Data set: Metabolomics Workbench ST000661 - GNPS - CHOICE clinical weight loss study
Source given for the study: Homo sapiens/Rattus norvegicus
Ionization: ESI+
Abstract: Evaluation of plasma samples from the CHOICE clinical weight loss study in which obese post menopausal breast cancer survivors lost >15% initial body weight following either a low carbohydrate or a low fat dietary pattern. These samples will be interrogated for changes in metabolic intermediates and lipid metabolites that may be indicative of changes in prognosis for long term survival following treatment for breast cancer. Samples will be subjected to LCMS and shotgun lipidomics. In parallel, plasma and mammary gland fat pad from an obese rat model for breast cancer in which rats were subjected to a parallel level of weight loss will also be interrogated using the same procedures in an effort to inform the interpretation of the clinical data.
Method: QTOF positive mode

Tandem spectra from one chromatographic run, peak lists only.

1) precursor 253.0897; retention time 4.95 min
59.0642 [367]
59.0879 [17]
88.9395 [27]
92.9320 [18]
114.9489 [20]
116.9680 [785]
134.9778 [64]
152.9886 [28]
195.0356 [999]
253.0888 [107]

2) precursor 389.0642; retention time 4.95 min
116.9681 [322]
134.9783 [36]
152.9889 [25]
195.0355 [999]
329.0052 [19]
353.0478 [10]
371.0537 [176]
389.0627 [60]

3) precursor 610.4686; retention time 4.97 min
165.0921 [104]
165.1040 [54]
355.0693 [106]
416.2059 [29]
431.3895 [999]
610.4761 [272]

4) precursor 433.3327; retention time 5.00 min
57.0725 [77]
71.0872 [142]
85.1027 [189]
116.9669 [204]
149.0216 [731]
195.0357 [327]
239.0002 [279]
239.0923 [171]
289.1791 [153]
433.3339 [999]

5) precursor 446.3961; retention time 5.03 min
139.0743 [223]
165.0935 [92]
193.0887 [111]
202.1194 [105]
289.2942 [98]
290.2902 [100]
308.3059 [162]
418.3802 [283]
428.3609 [121]
428.3875 [999]

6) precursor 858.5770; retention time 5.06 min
184.0742 [62]
306.9956 [29]
516.4746 [63]
534.4880 [26]
697.4949 [38]
773.5065 [89]
798.4687 [102]
798.5097 [96]
799.5109 [36]
858.5834 [999]

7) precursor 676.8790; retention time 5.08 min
86.0976 [17]
124.9999 [34]
184.0733 [999]
185.0759 [218]
658.5374 [35]
674.4020 [29]

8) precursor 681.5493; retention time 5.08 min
184.0726 [189]
185.0784 [52]
468.4757 [34]
498.4846 [206]
509.1810 [57]
565.2490 [55]
621.3114 [167]
622.4732 [257]
622.5043 [90]
681.5519 [999]

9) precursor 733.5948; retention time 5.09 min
184.0730 [361]
414.2999 [12]
657.5225 [18]
675.5429 [999]
698.5123 [10]
733.5864 [177]

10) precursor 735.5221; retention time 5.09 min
184.0760 [205]
552.4794 [214]
638.4438 [318]
675.5340 [76]
675.9722 [57]
676.4600 [373]
676.5243 [95]
677.5487 [595]
697.5303 [612]
735.5229 [999]

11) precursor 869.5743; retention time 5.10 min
184.0721 [229]
657.5356 [22]
675.4700 [11]
675.5395 [999]
869.5711 [209]

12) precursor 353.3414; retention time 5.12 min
69.0737 [437]
116.9683 [42]
127.0898 [40]
146.8729 [104]
148.8898 [147]
232.9814 [615]
250.9937 [56]
285.2774 [135]
293.0047 [377]
353.3411 [999]
